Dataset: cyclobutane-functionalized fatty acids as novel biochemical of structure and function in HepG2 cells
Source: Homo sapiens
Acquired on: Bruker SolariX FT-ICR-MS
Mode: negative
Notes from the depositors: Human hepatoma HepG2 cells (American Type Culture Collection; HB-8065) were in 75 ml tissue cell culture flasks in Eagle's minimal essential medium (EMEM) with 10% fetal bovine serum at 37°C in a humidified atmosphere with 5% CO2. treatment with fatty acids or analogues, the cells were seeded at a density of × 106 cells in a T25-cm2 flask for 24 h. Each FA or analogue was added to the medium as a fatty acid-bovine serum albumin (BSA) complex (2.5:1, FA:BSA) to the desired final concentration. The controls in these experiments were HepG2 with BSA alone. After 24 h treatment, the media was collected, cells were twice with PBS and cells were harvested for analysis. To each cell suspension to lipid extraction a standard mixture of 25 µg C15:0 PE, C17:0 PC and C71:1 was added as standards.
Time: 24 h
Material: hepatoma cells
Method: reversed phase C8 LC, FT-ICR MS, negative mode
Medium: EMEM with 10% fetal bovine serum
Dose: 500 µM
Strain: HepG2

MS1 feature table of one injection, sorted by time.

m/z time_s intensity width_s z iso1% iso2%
1558.004 1547 1.7e5 12 - - -
977.734 1547 1.2e5 13 - - -
793.527 1548 1.6e5 18 - - -
790.479 1548 1.0e5 7 - - -
1140.683 1548 9.6e4 7 - - -
854.557 1549 1.5e5 32 - - -
1068.757 1549 1.4e5 13 - - -
865.555 1550 1.1e5 8 - - -
932.638 1550 1.0e5 6 - - -
589.498 1550 9.1e4 4 - - -
774.510 1551 1.6e5 32 - - -
747.565 1552 1.6e5 105 - - -
747.531 1552 1.6e5 39 - - -
1038.641 1553 1.8e5 6 - - -
353.299 1553 1.1e5 8 - - -
700.485 1553 1.0e5 13 - - -
1030.671 1554 1.7e5 9 1 62 -
846.563 1554 1.0e5 17 - - -
187.840 1554 8.6e4 12 - - -
196.513 1554 8.2e4 9 - - -
637.548 1555 1.2e5 9 - - -
667.529 1555 1.1e5 12 - - -
343.283 1555 9.5e4 15 - - -
703.495 1556 1.7e5 19 - - -
609.498 1556 1.7e5 9 - - -
1158.986 1556 1.3e5 6 - - -
1752.220 1556 1.3e5 11 1 134 -
1057.863 1556 1.2e5 30 - - -
635.513 1556 1.1e5 10 - - -
213.180 1557 1.7e5 10 3 44 -
1058.743 1557 1.7e5 15 - - -
740.471 1557 1.5e5 11 - - -
1185.001 1557 9.8e4 6 - - -
249.532 1557 7.3e4 10 - - -
740.541 1558 1.3e5 8 - - -
808.490 1558 9.6e4 7 - - -
370.257 1558 7.5e4 13 - - -
204.508 1558 6.1e4 5 - - -
1157.982 1559 1.4e5 8 - - -
1361.001 1559 1.4e5 5 1 119 -
